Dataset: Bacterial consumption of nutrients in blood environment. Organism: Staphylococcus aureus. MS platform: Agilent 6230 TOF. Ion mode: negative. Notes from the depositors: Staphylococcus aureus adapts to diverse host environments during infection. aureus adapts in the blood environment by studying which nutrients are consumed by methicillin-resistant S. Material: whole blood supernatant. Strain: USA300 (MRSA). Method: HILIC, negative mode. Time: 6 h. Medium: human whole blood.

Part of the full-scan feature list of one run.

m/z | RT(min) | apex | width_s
282.939 | 15.84 | 1.3e4 | 228
294.925 | 15.84 | 8.6e3 | 9
452.864 | 15.84 | 6.0e3 | 12
231.955 | 15.87 | 8.9e3 | 174
398.901 | 15.87 | 8.5e3 | 38
550.850 | 15.89 | 6.0e3 | 8
312.911 | 15.89 | 6.0e3 | 40
111.864 | 15.90 | 1.3e4 | 11
522.831 | 15.92 | 7.5e3 | 36
186.970 | 15.92 | 7.3e3 | 25
209.962 | 15.94 | 1.7e4 | 26
206.958 | 15.94 | 7.9e3 | 38
284.940 | 15.94 | 7.4e3 | 12
518.831 | 15.94 | 6.0e3 | 40
1038.006 | 15.97 | 1.0e4 | 39
368.895 | 15.99 | 1.0e4 | 130
98.965 | 15.99 | 9.9e3 | 37
466.875 | 15.99 | 8.6e3 | 65
240.937 | 15.99 | 7.5e3 | 7
250.962 | 16.00 | 1.2e4 | 74
428.894 | 16.00 | 8.5e3 | 12
416.896 | 16.00 | 6.1e3 | 43
212.955 | 16.02 | 1.2e4 | 7
211.964 | 16.02 | 9.7e3 | 26
234.914 | 16.02 | 8.5e3 | 176
340.914 | 16.02 | 6.0e3 | 31
290.937 | 16.04 | 1.0e4 | 49
236.947 | 16.04 | 7.7e3 | 34
400.898 | 16.04 | 6.7e3 | 29
128.968 | 16.05 | 1.6e4 | 24
220.958 | 16.05 | 1.5e4 | 12
294.947 | 16.05 | 7.7e3 | 11
312.908 | 16.05 | 7.5e3 | 27
308.922 | 16.07 | 9.1e3 | 165
374.906 | 16.07 | 7.4e3 | 24
524.831 | 16.09 | 6.3e3 | 76
460.865 | 16.10 | 7.3e3 | 6
354.913 | 16.10 | 6.1e3 | 40
289.943 | 16.12 | 9.1e3 | 73
326.905 | 16.12 | 7.7e3 | 30
